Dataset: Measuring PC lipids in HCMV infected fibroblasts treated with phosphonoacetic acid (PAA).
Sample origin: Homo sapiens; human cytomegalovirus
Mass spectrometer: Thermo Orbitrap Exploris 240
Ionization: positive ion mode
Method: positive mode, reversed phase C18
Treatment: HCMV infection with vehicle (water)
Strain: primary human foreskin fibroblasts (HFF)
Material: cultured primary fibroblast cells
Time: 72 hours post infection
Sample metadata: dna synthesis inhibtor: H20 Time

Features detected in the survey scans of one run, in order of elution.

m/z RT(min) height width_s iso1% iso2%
453.367 6.30 1.2e5 28 - -
746.533 6.30 1.0e5 15 - -
734.569 6.30 9.0e4 4 - -
575.503 6.32 7.8e5 10 - -
879.497 6.32 6.0e5 5 54 -
1170.744 6.32 3.6e5 5 68 -
804.611 6.32 1.3e5 15 - -
907.259 6.32 9.6e4 8 - -
786.564 6.32 8.0e4 10 - -
900.560 6.33 5.2e5 4 57 -
835.533 6.33 4.7e5 7 66 -
905.514 6.33 3.2e5 4 - -
864.574 6.33 1.9e5 7 - -
244.227 6.33 9.6e4 8 - -
788.617 6.33 9.4e4 9 - -
201.204 6.33 8.7e4 13 - -
873.485 6.33 8.3e4 6 - -
694.522 6.35 7.4e5 5 41 -
672.541 6.35 6.6e5 3 38 -
859.532 6.35 4.9e5 5 62 -
738.527 6.35 2.5e5 8 51 -
1087.687 6.35 1.7e5 4 - -
424.329 6.35 1.3e5 19 - -
624.236 6.35 1.0e5 9 - -
1062.633 6.36 7.7e5 4 45 25
599.503 6.36 7.0e5 5 36 -
903.497 6.36 5.1e5 5 40 -
1182.634 6.36 3.3e5 4 65 -
722.530 6.36 1.1e5 12 - -
313.143 6.36 9.6e4 7 - -
766.559 6.38 7.4e5 6 45 -
749.532 6.38 5.3e5 5 37 -
313.274 6.38 4.0e5 5 - -
463.426 6.38 3.9e5 13 - -
793.497 6.38 3.4e5 5 76 -
833.501 6.38 3.1e5 8 - -
395.350 6.38 2.6e5 4 - -
317.241 6.38 2.4e5 38 - -
731.522 6.38 2.0e5 7 - -
642.408 6.38 1.8e5 12 - -
210.205 6.38 1.7e5 26 - -
618.464 6.38 1.7e5 12 - -
869.529 6.38 1.3e5 7 - -
865.578 6.38 1.1e5 7 - -
712.486 6.40 6.0e5 8 51 -
926.575 6.41 5.1e5 6 59 -
816.575 6.41 3.7e5 9 55 -
845.531 6.41 2.7e5 4 70 -
1046.730 6.41 1.7e5 4 - -
497.381 6.41 1.5e5 23 - -
564.546 6.41 1.3e5 13 - -
433.331 6.41 1.1e5 6 - -
744.554 6.41 8.2e4 6 - -
962.635 6.43 7.7e5 6 77 27
840.576 6.43 5.4e5 8 47 -
764.544 6.43 4.8e5 6 53 -
690.507 6.43 4.8e5 14 52 -
769.499 6.43 2.8e5 7 - -
923.503 6.43 2.5e5 5 57 -
756.478 6.43 2.3e5 16 - -
1004.681 6.43 2.0e5 6 - -
364.321 6.43 1.8e5 4 - -
986.668 6.43 1.7e5 4 - -
277.180 6.43 1.4e5 21 - -
340.357 6.44 3.3e5 11 - -
987.673 6.44 1.8e5 5 - -
1018.698 6.44 1.1e5 5 - -
698.556 6.46 7.4e5 5 38 -
876.668 6.46 5.5e5 6 64 -
862.653 6.46 4.8e5 6 49 -
415.378 6.46 3.2e5 4 - -
608.465 6.46 2.6e5 11 - -
822.533 6.46 1.5e5 9 - -
799.677 6.46 1.4e5 5 - -
804.575 6.46 1.0e5 8 - -
437.360 6.48 5.9e5 4 - -
734.496 6.48 5.7e5 18 - -
757.537 6.48 4.8e5 10 49 -
834.621 6.48 4.2e5 6 60 -
634.480 6.48 3.8e5 8 49 -
397.367 6.48 3.3e5 5 - -
738.564 6.48 3.1e5 7 - -
813.503 6.48 2.6e5 5 65 -
955.487 6.48 2.3e5 8 - -
736.509 6.48 2.1e5 7 - -
699.256 6.48 1.8e5 13 - -
716.463 6.48 1.7e5 10 - -
739.516 6.48 1.6e5 6 - -
453.334 6.48 1.4e5 4 - -
785.467 6.48 1.1e5 9 - -
589.519 6.48 1.0e5 8 - -
706.538 6.48 1.0e5 8 - -
836.463 6.49 3.9e5 9 38 -
1027.698 6.49 3.3e5 3 - -
848.637 6.49 2.8e5 11 72 -
551.503 6.49 2.8e5 3 - -
708.554 6.49 2.3e5 4 - -
828.559 6.49 2.3e5 4 - -
834.239 6.49 1.9e5 32 - -
866.578 6.49 1.7e5 7 - -
860.519 6.49 1.6e5 4 - -
662.475 6.51 3.5e5 7 36 -
1049.679 6.51 2.7e5 5 58 -
808.512 6.51 2.6e5 17 - -
935.714 6.51 2.1e5 4 - -
640.587 6.51 1.2e5 10 - -
662.512 6.51 1.2e5 8 - -
963.745 6.52 5.1e5 4 43 -
900.581 6.52 4.3e5 4 69 -
1020.582 6.52 3.4e5 4 - -
921.698 6.52 3.1e5 5 61 -
949.729 6.52 1.9e5 4 - -
463.378 6.52 1.7e5 4 - -
739.567 6.52 1.4e5 6 - -
724.489 6.52 1.2e5 11 - -
508.472 6.52 1.1e5 6 - -
532.400 6.52 1.0e5 8 - -
294.939 6.52 8.9e4 12 - -
677.559 6.54 6.7e5 8 - -
925.269 6.54 2.9e5 4 80 -
890.575 6.54 2.4e5 10 - -
431.352 6.54 1.4e5 4 - -
238.253 6.54 1.2e5 6 - -
686.556 6.56 4.8e5 5 - -
1038.694 6.56 1.6e5 4 - -
760.512 6.57 3.6e5 18 - -
809.515 6.57 1.3e5 17 - -
883.531 6.59 7.4e5 7 50 -
711.541 6.59 6.4e5 7 45 -
601.519 6.59 5.7e5 5 34 -
563.467 6.59 5.6e5 7 44 -
905.513 6.59 3.2e5 5 - -
875.503 6.59 2.9e5 5 - -
760.585 6.59 2.7e5 15 - -
938.669 6.59 2.6e5 6 55 -
650.572 6.59 2.3e5 6 51 -
1017.488 6.59 2.2e5 4 - -
786.601 6.59 2.0e5 19 - -
896.623 6.59 2.0e5 6 - -
842.589 6.59 2.0e5 13 62 -
924.654 6.59 2.0e5 4 - -
910.638 6.59 1.8e5 4 - -
365.305 6.59 1.8e5 9 - -
782.495 6.59 1.6e5 16 - -
226.199 6.59 1.3e5 10 - -
277.180 6.59 1.2e5 11 - -
592.456 6.59 9.5e4 6 - -
823.546 6.60 5.1e5 7 48 20
801.563 6.60 2.3e5 5 - -
745.498 6.60 2.1e5 9 - -
741.550 6.60 2.1e5 6 - -
506.457 6.60 1.8e5 4 - -
622.541 6.60 1.7e5 7 - -
664.587 6.60 1.3e5 4 - -
862.479 6.62 5.4e5 10 66 -
688.491 6.62 4.1e5 10 45 -
279.093 6.62 1.4e5 32 - -
546.415 6.62 8.8e4 6 - -
716.567 6.64 4.9e5 5 34 -
811.482 6.64 1.7e5 6 - -
834.527 6.64 1.6e5 13 - -
712.491 6.65 2.8e5 6 - -
893.551 6.65 2.8e5 4 - -
871.570 6.65 2.6e5 5 - -
611.185 6.65 1.6e5 23 - -
297.219 6.65 1.3e5 32 - -
830.493 6.65 1.1e5 13 - -
964.684 6.67 3.9e5 7 41 -
886.622 6.67 3.4e5 4 - -
790.248 6.67 2.0e5 6 - -
742.478 6.67 2.0e5 14 73 -
256.046 6.67 1.9e5 19 - -
724.693 6.67 1.9e5 5 - -
761.516 6.67 1.7e5 12 - -
445.120 6.69 6.3e5 6 29 -
462.146 6.69 4.8e5 5 - -
717.525 6.69 3.9e5 9 - -
901.518 6.69 3.8e5 5 48 -
922.638 6.69 3.7e5 6 - -
864.640 6.69 3.6e5 4 - -
1043.504 6.69 2.7e5 4 - -
710.677 6.69 2.5e5 4 - -
581.572 6.69 2.4e5 5 - -
652.635 6.69 2.0e5 8 - -
936.654 6.69 1.7e5 4 - -
923.502 6.69 1.6e5 4 - -
217.107 6.69 8.7e4 7 - -
793.496 6.70 3.5e5 4 - -
1235.800 6.70 2.4e5 5 - -
559.517 6.70 2.1e5 8 - -
447.347 6.70 2.0e5 13 - -
761.220 6.70 1.4e5 29 - -
550.410 6.70 1.2e5 17 - -
928.591 6.72 7.0e5 5 67 -
749.533 6.72 5.3e5 4 - -
850.653 6.72 3.3e5 5 - -
1039.894 6.72 1.9e5 7 - -
587.309 6.72 1.5e5 9 - -
988.685 6.73 5.4e5 5 - -
946.636 6.73 5.1e5 5 67 -
